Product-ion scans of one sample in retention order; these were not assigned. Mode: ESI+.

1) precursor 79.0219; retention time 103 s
Peak: 61.0115 / 25
Peak: 62.0193 / 6
Peak: 62.9907 / 2
Peak: 63.9985 / 76
Peak: 79.0218 / 100

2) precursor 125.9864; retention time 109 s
Peak: 55.0550 / 5
Peak: 56.9657 / 8
Peak: 58.0660 / 46
Peak: 67.0550 / 6
Peak: 69.0341 / 5
Peak: 81.0705 / 12
Peak: 83.0497 / 6
Peak: 84.9602 / 100
Peak: 85.0765 / 24
Peak: 86.0605 / 26
Peak: 102.9705 / 14
Peak: 107.0860 / 2
Peak: 109.0652 / 4
Peak: 120.9809 / 6

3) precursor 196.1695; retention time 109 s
Peak: 196.1694 / 100

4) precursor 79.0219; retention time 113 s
Peak: 61.0115 / 25
Peak: 62.0193 / 6
Peak: 62.9907 / 3
Peak: 63.9985 / 76
Peak: 79.0218 / 100

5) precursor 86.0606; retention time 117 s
Peak: 68.0502 / 2
Peak: 69.0343 / 6
Peak: 69.0706 / 8
Peak: 70.0658 / 1
Peak: 86.0606 / 100

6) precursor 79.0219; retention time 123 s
Peak: 61.0115 / 24
Peak: 62.0193 / 6
Peak: 62.9908 / 3
Peak: 63.9985 / 78
Peak: 79.0218 / 100

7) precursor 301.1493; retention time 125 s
Peak: 89.0602 / 18
Peak: 133.0860 / 8
Peak: 145.0345 / 66
Peak: 146.0352 / 6
Peak: 157.0708 / 15
Peak: 163.0450 / 23
Peak: 164.0458 / 5
Peak: 175.0816 / 16
Peak: 185.0656 / 32
Peak: 186.0672 / 6
Peak: 203.0763 / 100
Peak: 204.0780 / 19
Peak: 215.1132 / 9
Peak: 226.0932 / 4

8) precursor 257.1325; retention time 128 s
Peak: 89.0602 / 8
Peak: 98.0604 / 5
Peak: 130.9790 / 8
Peak: 137.0388 / 8
Peak: 148.9894 / 9
Peak: 158.9735 / 12
Peak: 159.0596 / 7
Peak: 161.0385 / 5
Peak: 176.9843 / 42
Peak: 177.0700 / 65
Peak: 178.0735 / 5
Peak: 179.0495 / 5
Peak: 217.1013 / 100
Peak: 218.1048 / 9

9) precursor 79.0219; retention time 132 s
Peak: 61.0115 / 24
Peak: 62.0193 / 6
Peak: 62.9908 / 3
Peak: 63.9986 / 80
Peak: 79.0219 / 100

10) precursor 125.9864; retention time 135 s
Peak: 55.0551 / 3
Peak: 56.9656 / 7
Peak: 58.0660 / 73
Peak: 79.0549 / 6
Peak: 81.0704 / 12
Peak: 83.0499 / 7
Peak: 84.0813 / 3
Peak: 84.9603 / 100
Peak: 86.0607 / 4
Peak: 86.0969 / 6
Peak: 102.9706 / 18
Peak: 107.0858 / 6
Peak: 108.0446 / 3
Peak: 120.9810 / 7

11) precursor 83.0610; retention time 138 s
Peak: 55.0551 / 15
Peak: 56.0503 / 23
Peak: 71.0297 / 2
Peak: 83.0609 / 100

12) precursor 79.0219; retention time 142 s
Peak: 61.0115 / 25
Peak: 62.0193 / 6
Peak: 62.9908 / 3
Peak: 63.9986 / 78
Peak: 79.0219 / 100

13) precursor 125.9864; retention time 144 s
Peak: 55.0551 / 7
Peak: 56.9656 / 8
Peak: 58.0660 / 62
Peak: 67.0551 / 4
Peak: 79.0548 / 6
Peak: 81.0704 / 9
Peak: 83.0498 / 6
Peak: 84.9602 / 100
Peak: 86.0606 / 6
Peak: 86.0970 / 6
Peak: 102.9706 / 21
Peak: 107.0860 / 4
Peak: 109.1013 / 4
Peak: 120.9809 / 10

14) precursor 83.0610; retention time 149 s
Peak: 55.0551 / 16
Peak: 56.0503 / 22
Peak: 64.0459 / 2
Peak: 67.0554 / 2
Peak: 83.0609 / 100

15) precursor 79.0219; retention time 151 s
Peak: 61.0115 / 25
Peak: 62.0193 / 6
Peak: 62.9907 / 3
Peak: 63.9985 / 80
Peak: 79.0218 / 100

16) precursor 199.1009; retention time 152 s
Peak: 69.0705 / 3
Peak: 112.0783 / 4
Peak: 140.0728 / 100
Peak: 141.0765 / 5
Peak: 199.1019 / 38

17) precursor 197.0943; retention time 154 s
Peak: 55.0549 / 2
Peak: 81.0705 / 3
Peak: 95.0858 / 3
Peak: 97.0651 / 5
Peak: 137.0960 / 2
Peak: 140.0727 / 100
Peak: 197.0932 / 8

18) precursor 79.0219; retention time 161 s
Peak: 61.0115 / 25
Peak: 62.0193 / 6
Peak: 62.9907 / 3
Peak: 63.9985 / 80
Peak: 79.0218 / 100

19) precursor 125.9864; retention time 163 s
Peak: 55.0551 / 9
Peak: 56.9655 / 9
Peak: 58.0660 / 86
Peak: 67.0549 / 7
Peak: 81.0706 / 12
Peak: 83.0495 / 3
Peak: 84.9602 / 100
Peak: 86.0605 / 3
Peak: 86.0971 / 10
Peak: 98.0603 / 13
Peak: 102.9707 / 21
Peak: 107.0860 / 3
Peak: 109.1015 / 3
Peak: 120.9807 / 6

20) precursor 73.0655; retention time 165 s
Peak: 53.0031 / 20
Peak: 55.0551 / 6
Peak: 56.0504 / 88
Peak: 57.0343 / 2
Peak: 57.0707 / 5
Peak: 73.0655 / 100

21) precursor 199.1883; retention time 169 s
Peak: 69.0706 / 12
Peak: 74.0970 / 3
Peak: 83.0861 / 7
Peak: 97.1020 / 3
Peak: 125.0028 / 8
Peak: 128.9509 / 11
Peak: 135.9455 / 3
Peak: 140.0721 / 15
Peak: 141.0005 / 6
Peak: 146.9615 / 5
Peak: 158.9612 / 3
Peak: 199.1886 / 100

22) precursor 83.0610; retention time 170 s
Peak: 53.0030 / 2
Peak: 55.0551 / 15
Peak: 56.0504 / 22
Peak: 83.0609 / 100

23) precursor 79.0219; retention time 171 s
Peak: 61.0115 / 25
Peak: 62.0193 / 6
Peak: 62.9907 / 3
Peak: 63.9985 / 80
Peak: 79.0218 / 100

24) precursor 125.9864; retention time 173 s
Peak: 55.0551 / 6
Peak: 56.9656 / 8
Peak: 58.0660 / 74
Peak: 67.0549 / 7
Peak: 79.0549 / 3
Peak: 81.0705 / 15
Peak: 83.0496 / 6
Peak: 84.0812 / 3
Peak: 84.9603 / 100
Peak: 86.0606 / 5
Peak: 86.0969 / 10
Peak: 102.9705 / 21
Peak: 107.0859 / 6
Peak: 120.9811 / 3

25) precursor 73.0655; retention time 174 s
Peak: 53.0031 / 28
Peak: 55.0549 / 4
Peak: 56.0504 / 87
Peak: 57.0343 / 2
Peak: 57.0708 / 2
Peak: 73.0655 / 100

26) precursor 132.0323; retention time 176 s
Peak: 58.0660 / 4
Peak: 58.0741 / 2
Peak: 61.9800 / 7
Peak: 71.0611 / 86
Peak: 72.0644 / 2
Peak: 72.0814 / 5
Peak: 73.0654 / 13
Peak: 86.0970 / 3
Peak: 86.1049 / 3
Peak: 103.0868 / 4
Peak: 105.0699 / 3
Peak: 132.0323 / 100

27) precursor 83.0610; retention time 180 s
Peak: 53.0844 / 2
Peak: 55.0551 / 35
Peak: 56.0504 / 32
Peak: 83.0610 / 100

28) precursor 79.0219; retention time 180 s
Peak: 61.0115 / 27
Peak: 62.0193 / 7
Peak: 62.9907 / 3
Peak: 63.9986 / 80
Peak: 79.0218 / 100

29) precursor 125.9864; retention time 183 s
Peak: 55.0551 / 6
Peak: 56.9656 / 10
Peak: 58.0660 / 70
Peak: 67.0550 / 3
Peak: 79.0549 / 2
Peak: 81.0704 / 13
Peak: 83.0497 / 3
Peak: 84.0813 / 3
Peak: 84.9603 / 100
Peak: 86.0605 / 3
Peak: 86.0970 / 9
Peak: 102.9705 / 18
Peak: 109.0649 / 2
Peak: 120.9812 / 3

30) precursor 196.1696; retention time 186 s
Peak: 95.0856 / 1
Peak: 196.1693 / 100

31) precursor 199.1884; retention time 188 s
Peak: 55.0549 / 2
Peak: 57.0707 / 17
Peak: 69.0706 / 6
Peak: 106.9923 / 2
Peak: 125.0029 / 2
Peak: 128.9509 / 10
Peak: 140.0731 / 3
Peak: 141.0002 / 5
Peak: 143.0563 / 100
Peak: 199.1888 / 54

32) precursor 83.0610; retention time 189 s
Peak: 55.0551 / 16
Peak: 56.0504 / 25
Peak: 57.0702 / 1
Peak: 78.9782 / 2
Peak: 83.0610 / 100

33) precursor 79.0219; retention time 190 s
Peak: 61.0115 / 25
Peak: 62.0193 / 7
Peak: 62.9907 / 3
Peak: 63.9985 / 83
Peak: 79.0218 / 100

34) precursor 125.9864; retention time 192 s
Peak: 55.0551 / 7
Peak: 56.9656 / 9
Peak: 58.0660 / 73
Peak: 67.0548 / 6
Peak: 81.0706 / 10
Peak: 83.0497 / 3
Peak: 84.9602 / 100
Peak: 86.0607 / 5
Peak: 86.0970 / 8
Peak: 98.0969 / 3
Peak: 102.9706 / 20
Peak: 107.0861 / 3
Peak: 109.0654 / 5
Peak: 120.9812 / 5

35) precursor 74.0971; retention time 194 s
Peak: 56.0504 / 45
Peak: 57.0537 / 2
Peak: 57.0707 / 4
Peak: 74.0971 / 100

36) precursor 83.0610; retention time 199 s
Peak: 52.5255 / 1
Peak: 55.0551 / 19
Peak: 56.0504 / 25
Peak: 58.6603 / 2
Peak: 80.2888 / 2
Peak: 83.0609 / 100

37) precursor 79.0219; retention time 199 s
Peak: 61.0115 / 25
Peak: 62.0193 / 6
Peak: 62.9907 / 3
Peak: 63.9985 / 77
Peak: 79.0218 / 100

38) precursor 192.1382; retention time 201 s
Peak: 59.0500 / 14
Peak: 84.0448 / 4
Peak: 100.0247 / 8
Peak: 110.0088 / 9
Peak: 118.0349 / 6
Peak: 128.0193 / 100
Peak: 129.0202 / 14
Peak: 133.1009 / 6
Peak: 146.0297 / 27
Peak: 147.0312 / 4
Peak: 151.0352 / 6
Peak: 151.0749 / 3
Peak: 160.0507 / 3
Peak: 192.1379 / 53

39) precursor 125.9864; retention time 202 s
Peak: 55.0551 / 5
Peak: 56.9656 / 9
Peak: 58.0660 / 76
Peak: 67.0549 / 6
Peak: 69.0706 / 3
Peak: 79.0549 / 5
Peak: 81.0704 / 11
Peak: 84.9603 / 100
Peak: 86.0609 / 3
Peak: 86.0970 / 10
Peak: 102.9706 / 18
Peak: 109.0649 / 3
Peak: 109.1017 / 7
Peak: 120.9809 / 3

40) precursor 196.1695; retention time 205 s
Peak: 95.0860 / 1
Peak: 196.1695 / 100

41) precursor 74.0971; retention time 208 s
Peak: 56.0504 / 46
Peak: 57.0537 / 2
Peak: 57.0708 / 3
Peak: 74.0971 / 100

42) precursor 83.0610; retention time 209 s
Peak: 55.0552 / 17
Peak: 56.0503 / 25
Peak: 83.0609 / 100

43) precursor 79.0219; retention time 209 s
Peak: 61.0115 / 25
Peak: 62.0193 / 7
Peak: 62.9907 / 3
Peak: 63.9985 / 81
Peak: 79.0218 / 100

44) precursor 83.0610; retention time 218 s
Peak: 55.0551 / 19
Peak: 56.0504 / 32
Peak: 83.0609 / 100

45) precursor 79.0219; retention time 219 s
Peak: 61.0115 / 27
Peak: 62.0193 / 7
Peak: 62.9907 / 2
Peak: 63.9985 / 80
Peak: 79.0218 / 100

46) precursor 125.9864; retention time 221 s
Peak: 55.0551 / 8
Peak: 56.9656 / 8
Peak: 58.0660 / 83
Peak: 67.0550 / 6
Peak: 79.0548 / 3
Peak: 81.0705 / 13
Peak: 83.0497 / 3
Peak: 84.9603 / 100
Peak: 86.0969 / 11
Peak: 98.0967 / 3
Peak: 102.9705 / 14
Peak: 109.0650 / 5
Peak: 109.1013 / 5
Peak: 120.9813 / 2

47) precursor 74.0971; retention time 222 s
Peak: 56.0504 / 48
Peak: 57.0536 / 3
Peak: 57.0707 / 3
Peak: 74.0971 / 100

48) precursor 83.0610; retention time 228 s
Peak: 55.0552 / 15
Peak: 56.0504 / 25
Peak: 83.0610 / 100

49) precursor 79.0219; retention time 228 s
Peak: 61.0115 / 24
Peak: 62.0193 / 7
Peak: 62.9907 / 3
Peak: 63.9985 / 79
Peak: 79.0218 / 100

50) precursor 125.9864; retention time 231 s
Peak: 55.0550 / 10
Peak: 56.9655 / 8
Peak: 58.0660 / 100
Peak: 67.0549 / 4
Peak: 69.0706 / 2
Peak: 79.0547 / 3
Peak: 81.0706 / 11
Peak: 83.0496 / 4
Peak: 84.9603 / 83
Peak: 86.0607 / 3
Peak: 86.0969 / 10
Peak: 102.9706 / 15
Peak: 109.1012 / 4
Peak: 120.9808 / 6

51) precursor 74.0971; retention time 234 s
Peak: 56.0503 / 46
Peak: 57.0537 / 2
Peak: 57.0707 / 2
Peak: 74.0971 / 100

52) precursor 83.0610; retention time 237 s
Peak: 52.9912 / 2
Peak: 55.0551 / 16
Peak: 56.0504 / 34
Peak: 63.0935 / 2
Peak: 83.0610 / 100

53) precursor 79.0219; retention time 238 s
Peak: 61.0115 / 24
Peak: 62.0193 / 7
Peak: 62.9907 / 3
Peak: 63.9985 / 78
Peak: 79.0218 / 100

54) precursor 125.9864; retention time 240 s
Peak: 55.0551 / 7
Peak: 56.9656 / 6
Peak: 58.0660 / 86
Peak: 67.0550 / 7
Peak: 79.0548 / 6
Peak: 81.0704 / 14
Peak: 83.0497 / 5
Peak: 83.0862 / 5
Peak: 84.0812 / 3
Peak: 84.9602 / 100
Peak: 86.0969 / 11
Peak: 102.9706 / 21
Peak: 109.0651 / 3
Peak: 109.1015 / 6

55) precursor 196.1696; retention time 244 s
Peak: 81.0704 / 1
Peak: 196.1695 / 100

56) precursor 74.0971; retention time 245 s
Peak: 56.0504 / 48
Peak: 57.0537 / 3
Peak: 57.0707 / 2
Peak: 74.0971 / 100

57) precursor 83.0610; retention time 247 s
Peak: 53.0395 / 2
Peak: 55.0551 / 14
Peak: 56.0504 / 38
Peak: 58.0834 / 2
Peak: 73.0544 / 2
Peak: 83.0609 / 100

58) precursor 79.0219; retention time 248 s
Peak: 61.0115 / 25
Peak: 62.0193 / 6
Peak: 62.9908 / 3
Peak: 63.9986 / 80
Peak: 79.0218 / 100

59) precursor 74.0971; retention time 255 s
Peak: 56.0503 / 48
Peak: 57.0536 / 3
Peak: 57.0707 / 2
Peak: 74.0971 / 100

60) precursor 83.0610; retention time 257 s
Peak: 53.0033 / 2
Peak: 55.0551 / 13
Peak: 56.0504 / 28
Peak: 62.9949 / 1
Peak: 67.0550 / 2
Peak: 83.0610 / 100

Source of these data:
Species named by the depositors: Water
Preparation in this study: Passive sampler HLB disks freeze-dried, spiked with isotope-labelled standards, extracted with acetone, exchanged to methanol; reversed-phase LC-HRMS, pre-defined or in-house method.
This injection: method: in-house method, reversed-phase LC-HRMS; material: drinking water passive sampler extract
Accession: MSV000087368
